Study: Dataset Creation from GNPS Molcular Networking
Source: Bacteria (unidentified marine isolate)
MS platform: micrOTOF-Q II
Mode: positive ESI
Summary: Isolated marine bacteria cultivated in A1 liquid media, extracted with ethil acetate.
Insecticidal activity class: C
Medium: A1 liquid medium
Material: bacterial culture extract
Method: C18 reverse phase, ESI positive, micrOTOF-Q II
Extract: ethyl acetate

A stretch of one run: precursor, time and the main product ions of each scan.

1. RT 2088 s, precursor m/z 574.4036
375.193 999
377.208 942
569.308 907
525.308 685
117.086 678
513.395 650
572.465 635
333.182 585
385.345 571
413.301 564
415.251 557
515.337 543
457.311 500
297.314 492

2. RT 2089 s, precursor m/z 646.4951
646.494 999
644.491 57
643.478 32
642.573 27
644.911 27
353.211 27
644.640 26
365.243 24
629.324 19
627.469 18
286.721 16
95.078 15
314.257 15
362.310 15

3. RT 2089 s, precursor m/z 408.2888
408.294 999
126.035 210
99.022 83
368.381 33
381.952 22
406.314 22
105.071 18
112.004 18
91.048 15
314.337 15
108.036 14
327.318 14
369.326 13
98.019 13

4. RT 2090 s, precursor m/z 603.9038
601.458 999
313.253 131
506.335 117
339.322 107
376.394 101
400.127 101
521.159 99
586.425 99
592.503 99
524.454 97
595.380 95
309.337 91
513.327 91
469.375 89

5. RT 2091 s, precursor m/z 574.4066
421.231 999
569.311 948
377.211 936
557.416 936
419.209 858
427.299 845
341.345 769
133.088 756
513.396 756
572.556 756
336.754 730
572.413 705
319.169 628
373.239 615

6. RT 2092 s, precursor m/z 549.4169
298.342 999
341.338 618
343.321 517
421.234 487
283.266 440
117.091 360
547.349 360
283.178 356
133.084 339
299.335 313
397.259 313
546.505 313
469.357 296
373.206 275

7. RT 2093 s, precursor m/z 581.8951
579.664 999
578.650 391
117.090 385
371.223 183
138.085 171
130.156 156
385.375 150
388.239 147
438.946 140
579.380 137
311.294 134
562.485 128
418.327 125
373.277 122

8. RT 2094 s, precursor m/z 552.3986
550.628 999
298.340 191
285.276 148
343.325 96
333.200 94
525.289 77
299.345 66
552.399 63
133.088 62
283.186 59
550.326 59
265.166 58
344.327 58
421.242 57

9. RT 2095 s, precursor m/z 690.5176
690.523 999
298.735 72
309.207 57
688.524 38
324.225 36
440.311 36
685.866 34
307.138 31
313.182 31
688.978 29
377.225 28
290.728 27
280.184 27
630.407 27

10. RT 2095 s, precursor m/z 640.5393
640.532 999
301.274 352
359.316 65
302.273 58
360.323 30
623.509 25
319.298 23
417.363 21
341.337 21
111.110 20
299.296 17
317.237 15
320.296 12
277.709 10

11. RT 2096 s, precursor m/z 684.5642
684.560 999
285.279 106
329.301 60
479.389 30
682.523 22
681.525 17
373.325 15
667.513 14
286.288 13
436.348 13
299.291 12
317.224 10
331.206 10
668.540 9

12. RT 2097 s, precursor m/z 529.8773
527.405 999
525.294 666
384.243 487
328.213 419
385.372 401
377.195 364
309.199 345
362.215 345
441.264 333
110.098 327
335.315 321
363.284 315
100.070 308
314.253 302

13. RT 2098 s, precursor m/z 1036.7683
1036.772 999
133.084 100
1019.769 59
117.087 49
1015.565 38
177.110 36
95.078 31
1033.135 29
115.071 27
118.097 27
131.074 27
449.408 25
594.558 24
594.410 23

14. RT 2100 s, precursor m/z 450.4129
285.281 999
343.318 979
344.325 204
433.395 194
131.107 172
286.280 128
103.074 85
401.364 82
434.405 74
303.290 63
89.056 57
127.145 53
111.110 41
272.213 40

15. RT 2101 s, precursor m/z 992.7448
992.741 999
976.703 109
385.367 102
975.698 99
759.948 77
788.042 75
342.351 68
131.074 60
117.107 48
977.748 45
529.298 43
101.025 41
976.997 41
505.312 40

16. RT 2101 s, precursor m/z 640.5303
640.536 999
329.304 137
285.278 77
301.273 68
475.401 28
330.306 28
435.364 21
286.280 20
417.346 19
117.087 19
623.499 15
302.280 14
133.084 9
436.368 9

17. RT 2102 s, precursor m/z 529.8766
333.188 999
527.406 855
525.290 806
421.249 794
499.333 722
527.513 698
371.255 662
99.089 650
102.126 638
97.045 590
336.764 578
353.231 566
283.182 530
526.334 517

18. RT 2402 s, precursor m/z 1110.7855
430.911 999
838.835 542
566.883 374
702.862 261
158.965 103
839.838 71
431.909 63
974.803 60
294.933 46
703.867 33
471.937 22
432.913 17
840.848 17
975.822 14

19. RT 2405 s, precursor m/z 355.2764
315.162 999
138.877 924
289.305 469
313.148 333
202.040 242
353.416 242
351.721 212
313.841 76

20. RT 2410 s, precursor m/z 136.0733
91.052 999
92.052 265

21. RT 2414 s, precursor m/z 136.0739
91.049 999
93.060 218
45.039 136
93.238 86
104.229 64

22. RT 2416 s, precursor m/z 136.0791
91.055 999
92.051 495
92.135 141
91.001 115

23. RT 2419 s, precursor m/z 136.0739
91.046 999
92.058 312
93.559 152

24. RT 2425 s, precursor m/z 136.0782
91.053 999
92.054 264
85.184 111
69.434 63
56.503 48

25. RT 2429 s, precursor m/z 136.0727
91.047 999
92.057 226
74.329 140

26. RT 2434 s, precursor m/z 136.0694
91.050 999
92.050 143
98.746 58
92.332 53

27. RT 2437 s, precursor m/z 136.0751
91.049 999
92.057 631
110.051 463
92.964 294

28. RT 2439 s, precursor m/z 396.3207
396.322 999
98.093 460
380.300 43
107.077 23
394.284 21
121.099 19
99.093 15
119.082 15
381.293 13
95.079 12
117.063 12
105.079 11
126.123 10
109.096 10

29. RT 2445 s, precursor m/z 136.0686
91.050 999
118.069 302
106.046 163
92.053 135
91.121 48

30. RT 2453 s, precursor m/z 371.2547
355.245 999
111.036 988
129.048 760
225.158 587
301.219 521
311.223 500
304.936 423
319.220 402
271.208 380
332.029 380
369.303 358
305.111 347
329.161 337
121.069 315

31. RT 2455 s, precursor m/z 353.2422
353.246 999
313.215 983
313.288 968
301.279 784
268.256 738
104.053 661
130.061 645
177.138 615
94.061 599
329.335 522
333.215 522
300.848 430
329.072 430
349.135 415

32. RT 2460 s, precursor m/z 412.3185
327.208 999
283.219 957
113.095 853
279.124 770
358.305 708
299.128 603
270.021 583
333.141 583
367.031 562
170.000 500
343.170 500
329.257 416
293.099 333
366.723 270

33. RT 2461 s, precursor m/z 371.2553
111.038 999
329.064 513
369.393 477
129.044 403
331.230 403
369.289 403
355.260 385
171.949 376
333.222 275
96.914 257
298.968 229
273.086 220
145.949 192
353.233 174

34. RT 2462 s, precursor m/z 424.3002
91.048 999
131.965 952
312.098 929
331.039 929
309.075 906
126.041 813
297.317 813
365.192 813
292.246 790
355.257 720
402.283 697
371.212 581
312.733 511
422.510 511

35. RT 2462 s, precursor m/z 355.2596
313.168 999
337.312 999
297.233 975
105.074 877
312.995 780
338.989 122

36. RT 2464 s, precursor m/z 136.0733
91.046 999
92.053 658
107.651 50

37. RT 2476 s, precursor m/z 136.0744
91.048 999
92.059 333
91.624 43

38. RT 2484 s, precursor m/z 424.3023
371.255 999
355.249 749
288.013 541
91.048 450
124.940 358
258.093 308
292.845 300
321.136 300
372.274 300
338.124 283
257.000 275
286.873 258
270.890 250
397.087 250

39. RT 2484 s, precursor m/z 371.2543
111.040 999
289.027 412
103.047 366
328.057 366
323.188 320
330.074 297
126.965 282
260.065 275
129.049 267
356.079 252
355.269 244
330.164 229
117.063 221
328.229 206

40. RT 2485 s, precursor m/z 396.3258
394.301 999
353.089 720
261.147 646
283.058 632
370.081 632
380.275 603
226.055 544
318.989 500
104.073 485
315.028 485
262.969 456
91.048 382
322.960 338
336.106 309

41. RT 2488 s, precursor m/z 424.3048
365.177 999
371.274 683
381.042 605
265.995 591
302.107 591
292.268 552
269.114 539
311.920 513
409.107 500
328.172 486
372.142 486
296.144 473
367.192 460
136.074 434

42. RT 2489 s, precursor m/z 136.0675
91.054 999
91.863 141
124.710 127
90.643 84
107.584 63
94.280 49
121.565 42

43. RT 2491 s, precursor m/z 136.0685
91.052 999
74.952 166
133.993 125
92.066 47

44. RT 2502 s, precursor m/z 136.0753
91.047 999
118.325 357
51.148 87
91.289 58

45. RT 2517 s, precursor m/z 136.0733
91.047 999
92.052 405
120.051 231
90.986 47

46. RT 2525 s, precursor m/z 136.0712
91.048 999
90.989 105

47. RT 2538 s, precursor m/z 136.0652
91.048 999
100.462 28

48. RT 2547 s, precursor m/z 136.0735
91.050 999
83.407 167
92.047 96
91.423 33

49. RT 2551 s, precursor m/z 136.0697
91.047 999
92.053 799
93.468 86

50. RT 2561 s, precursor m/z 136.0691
91.049 999
92.058 186
118.068 186
120.038 172
91.128 74

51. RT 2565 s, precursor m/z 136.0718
91.049 999
92.051 316
95.063 280
91.125 87
90.986 56
56.991 51

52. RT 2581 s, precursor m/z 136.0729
91.051 999
96.604 140
91.450 101
90.971 94

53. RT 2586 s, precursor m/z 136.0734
91.046 999
90.799 254
92.895 109
91.160 91
93.251 42
60.353 36

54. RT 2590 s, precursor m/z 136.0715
91.050 999
118.058 373
92.056 234
90.957 50

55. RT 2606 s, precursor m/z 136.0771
91.048 999
92.052 175
50.898 89
91.207 78
90.389 41
90.565 30

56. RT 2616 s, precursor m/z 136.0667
91.051 999
106.071 111
91.308 67
91.392 39
92.424 29
94.826 29

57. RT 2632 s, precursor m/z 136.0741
91.047 999
91.223 91
91.130 87
117.687 79
95.552 75
96.973 75
92.885 63

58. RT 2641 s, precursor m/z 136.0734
91.048 999
92.050 411
94.057 193
97.748 67

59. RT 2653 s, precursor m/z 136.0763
91.048 999
94.641 135
91.190 60
93.073 38

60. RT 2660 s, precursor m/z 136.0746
91.054 999
90.992 101
80.496 85
91.353 74
91.421 74
91.288 58

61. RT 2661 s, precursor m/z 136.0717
91.049 999
92.049 133
83.759 69

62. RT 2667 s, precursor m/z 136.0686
91.053 999
118.068 170
90.974 101
90.593 73
90.642 40
